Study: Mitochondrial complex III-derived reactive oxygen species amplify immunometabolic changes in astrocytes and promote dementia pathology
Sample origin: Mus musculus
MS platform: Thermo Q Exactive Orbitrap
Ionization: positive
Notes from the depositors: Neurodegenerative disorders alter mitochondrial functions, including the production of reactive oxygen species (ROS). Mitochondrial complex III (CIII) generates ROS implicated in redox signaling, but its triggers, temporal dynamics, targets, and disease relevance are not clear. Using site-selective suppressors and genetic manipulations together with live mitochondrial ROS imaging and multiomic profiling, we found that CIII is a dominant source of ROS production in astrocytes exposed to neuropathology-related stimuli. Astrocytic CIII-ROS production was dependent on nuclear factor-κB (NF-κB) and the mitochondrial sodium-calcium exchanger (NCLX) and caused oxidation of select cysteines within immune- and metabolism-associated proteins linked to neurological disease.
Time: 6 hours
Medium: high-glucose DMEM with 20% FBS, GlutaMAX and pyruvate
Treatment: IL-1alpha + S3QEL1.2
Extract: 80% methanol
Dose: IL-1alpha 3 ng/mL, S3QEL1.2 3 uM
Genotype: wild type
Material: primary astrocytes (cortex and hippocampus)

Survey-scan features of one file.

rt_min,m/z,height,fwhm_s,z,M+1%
3.16,266.976,2.8e4,15,-,-
3.18,184.060,7.5e4,25,-,-
3.18,226.939,5.5e4,17,-,-
3.18,185.023,3.9e4,17,-,-
3.20,120.052,2.7e4,10,-,-
3.22,202.038,2.8e5,21,1,14
3.22,96.064,4.7e4,293,-,-
3.22,239.025,3.6e4,19,-,-
3.22,202.107,3.5e4,33,-,-
3.24,124.052,6.3e4,6,-,-
3.24,121.047,4.6e4,22,-,-
3.24,137.082,3.0e4,61,-,-
3.24,89.107,3.0e4,61,-,-
3.24,133.063,2.7e4,47,-,-
3.27,96.048,2.0e5,10,-,-
3.27,393.297,4.2e4,22,-,-
3.27,165.925,3.6e4,14,-,-
3.29,123.050,8.0e4,9,-,-
3.29,79.003,7.1e4,10,-,-
3.29,243.064,6.6e4,23,-,-
3.29,79.006,3.1e4,14,-,-
3.31,241.203,4.3e4,19,-,-
3.31,101.003,3.8e4,23,-,-
3.31,167.081,3.7e4,111,-,-
3.33,230.247,3.5e4,41,-,-
3.33,122.060,3.2e4,12,-,-
3.35,96.048,1.6e5,10,-,-
3.35,123.051,1.1e5,9,-,-
3.35,99.055,7.5e4,432,-,-
3.35,118.088,6.7e4,13,-,-
3.35,120.052,3.2e4,12,-,-
3.35,124.063,3.0e4,7,-,-
3.37,123.060,1.3e5,21,1,12
3.37,164.082,8.0e4,22,-,-
3.37,119.060,5.5e4,26,-,-
3.40,124.052,1.4e5,12,-,-
3.40,336.289,7.1e4,49,-,-
3.40,118.082,2.7e4,22,-,-
3.42,94.032,1.1e5,54,-,-
3.42,342.263,3.7e4,37,-,-
